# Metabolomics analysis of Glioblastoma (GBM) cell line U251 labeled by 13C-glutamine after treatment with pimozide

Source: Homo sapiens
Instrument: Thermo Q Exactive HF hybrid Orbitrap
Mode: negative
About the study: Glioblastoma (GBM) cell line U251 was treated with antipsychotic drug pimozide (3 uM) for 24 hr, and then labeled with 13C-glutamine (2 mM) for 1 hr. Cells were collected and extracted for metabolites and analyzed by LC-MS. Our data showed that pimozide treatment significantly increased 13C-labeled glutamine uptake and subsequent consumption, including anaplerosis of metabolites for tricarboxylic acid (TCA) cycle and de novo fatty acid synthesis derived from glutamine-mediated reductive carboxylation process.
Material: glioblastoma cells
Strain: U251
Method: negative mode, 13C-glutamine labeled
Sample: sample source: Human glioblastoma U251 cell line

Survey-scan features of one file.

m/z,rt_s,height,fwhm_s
146.922,263,1.6e5,14
150.890,263,1.1e5,10
216.854,264,1.3e5,13
244.137,264,2.6e5,7
305.044,264,1.4e5,7
418.979,264,1.3e5,9
402.983,264,1.3e5,15
132.900,264,1.3e5,14
136.892,264,7.4e5,15
86.008,264,1.4e5,116
103.015,264,2.6e5,243
71.014,265,1.1e5,3
187.098,265,7.6e5,2
419.987,265,4.8e5,13
218.067,265,4.1e5,9
194.906,265,2.3e5,17
342.044,265,2.2e5,17
322.067,265,1.9e5,21
296.998,265,1.3e5,6
113.926,265,1.5e5,14
114.934,266,2.0e5,67
91.004,266,8.9e5,249
321.065,266,8.7e5,22
240.051,267,1.5e5,21
101.941,267,2.4e5,13
247.001,267,2.0e5,5
289.979,268,1.3e5,3
145.924,268,4.9e5,13
102.932,268,1.9e5,13
264.991,268,3.6e5,3
142.051,268,1.6e5,29
101.934,269,8.1e5,14
194.103,270,3.4e5,8
189.921,270,2.3e5,12
163.897,270,1.2e5,15
153.869,270,8.3e5,14
279.039,270,2.6e5,24
296.998,270,1.5e5,3
142.929,270,2.3e5,13
155.866,271,5.4e5,14
117.929,271,4.7e5,72
98.939,272,3.6e5,14
173.082,272,4.3e5,2
205.840,272,1.4e5,11
243.062,272,2.6e5,18
206.973,272,1.9e5,16
289.067,272,1.6e5,17
144.992,272,5.3e5,7
207.837,272,1.4e5,11
180.973,272,1.1e5,14
113.989,274,1.5e5,11
68.996,274,9.4e5,7
130.059,274,1.1e5,9
830.591,274,1.7e5,3
243.160,275,1.2e5,4
144.960,275,2.0e5,4
188.950,275,8.1e5,5
186.045,275,2.1e5,3
233.946,275,1.2e5,3
155.952,276,9.6e5,4
241.973,276,7.6e5,4
157.012,276,6.3e5,5
87.009,276,5.8e5,24
201.038,276,4.8e5,3
133.052,276,4.1e5,25
219.033,276,2.2e5,4
221.028,276,2.1e5,4
83.025,276,1.5e5,26
187.042,276,8.9e5,3
213.889,276,7.4e5,8
215.886,276,4.5e5,8
115.021,276,1.8e5,4
261.060,276,1.1e5,4
173.963,276,3.7e5,5
160.842,276,2.8e5,15
162.839,276,2.6e5,16
802.561,276,1.5e5,4
201.802,276,7.5e5,13
231.967,276,1.6e5,4
71.014,276,1.4e5,5
115.004,277,2.5e5,6
804.576,277,2.4e5,4
198.808,277,1.8e5,13
215.010,277,3.7e5,284
776.546,277,1.9e5,3
100.926,277,8.7e5,10
196.811,277,1.5e5,12
201.957,278,5.1e5,8
145.931,278,2.3e5,14
97.931,278,3.7e5,9
131.916,278,1.3e5,8
193.816,278,3.9e5,13
101.924,279,2.2e5,10
127.870,279,2.8e5,8
172.947,279,2.1e5,7
125.873,279,4.3e5,8
256.822,279,1.5e5,7
144.067,279,1.3e5,6
175.958,279,1.3e5,6
324.861,279,1.3e5,7
